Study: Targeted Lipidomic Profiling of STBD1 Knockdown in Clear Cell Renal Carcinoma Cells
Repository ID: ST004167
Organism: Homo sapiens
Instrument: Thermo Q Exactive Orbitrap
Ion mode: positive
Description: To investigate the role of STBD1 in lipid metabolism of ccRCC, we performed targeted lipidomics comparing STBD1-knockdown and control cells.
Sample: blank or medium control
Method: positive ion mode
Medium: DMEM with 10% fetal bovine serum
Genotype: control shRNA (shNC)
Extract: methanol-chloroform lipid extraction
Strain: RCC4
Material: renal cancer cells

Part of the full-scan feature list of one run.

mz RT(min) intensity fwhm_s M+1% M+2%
362.3029 3.18 3.1e5 11 23 -
211.1692 3.18 2.3e5 11 14 -
226.1801 3.18 1.4e5 11 - -
417.3688 3.18 1.2e5 11 - -
227.2117 3.18 9.8e4 11 17 -
237.1488 3.18 9.5e4 11 17 -
236.1619 3.18 9.4e4 11 - -
294.1675 3.18 8.6e4 11 - -
222.1828 3.18 8.5e4 11 12 -
840.6295 3.18 8.1e4 26 19 -
210.1852 3.18 6.2e4 11 - -
245.1747 3.18 6.0e4 11 - -
227.1641 3.18 5.9e4 11 - -
334.3081 3.18 5.5e4 11 - -
854.5775 3.18 5.0e4 20 102 -
229.1799 3.18 4.6e4 11 - -
793.6282 3.18 3.8e4 10 - -
573.5571 3.18 3.7e4 13 36 -
877.0917 3.18 3.5e4 21 57 -
430.3886 3.18 3.2e4 10 - -
264.1569 3.18 3.1e4 11 - -
354.4094 3.18 3.1e4 13 - -
566.4308 3.18 2.7e4 30 - -
491.3747 3.18 2.5e4 10 - -
391.3418 3.21 2.1e5 10 24 -
429.2979 3.21 6.7e4 11 18 -
468.3456 3.21 6.7e4 10 21 -
539.3496 3.21 6.5e4 11 36 -
861.6393 3.21 4.1e4 26 105 -
692.5094 3.21 3.4e4 15 115 -
614.4604 3.21 3.4e4 26 25 -
934.6865 3.21 2.9e4 26 96 -
912.6736 3.21 2.6e4 23 70 -
663.8274 3.21 2.5e4 27 63 -
217.1045 3.21 2.3e4 61 - -
538.4445 3.23 1.4e5 11 34 -
832.5644 3.23 5.4e4 20 108 -
629.1357 3.23 4.7e4 20 89 -
565.7623 3.23 3.9e4 27 - -
408.3685 3.23 3.7e4 13 - -
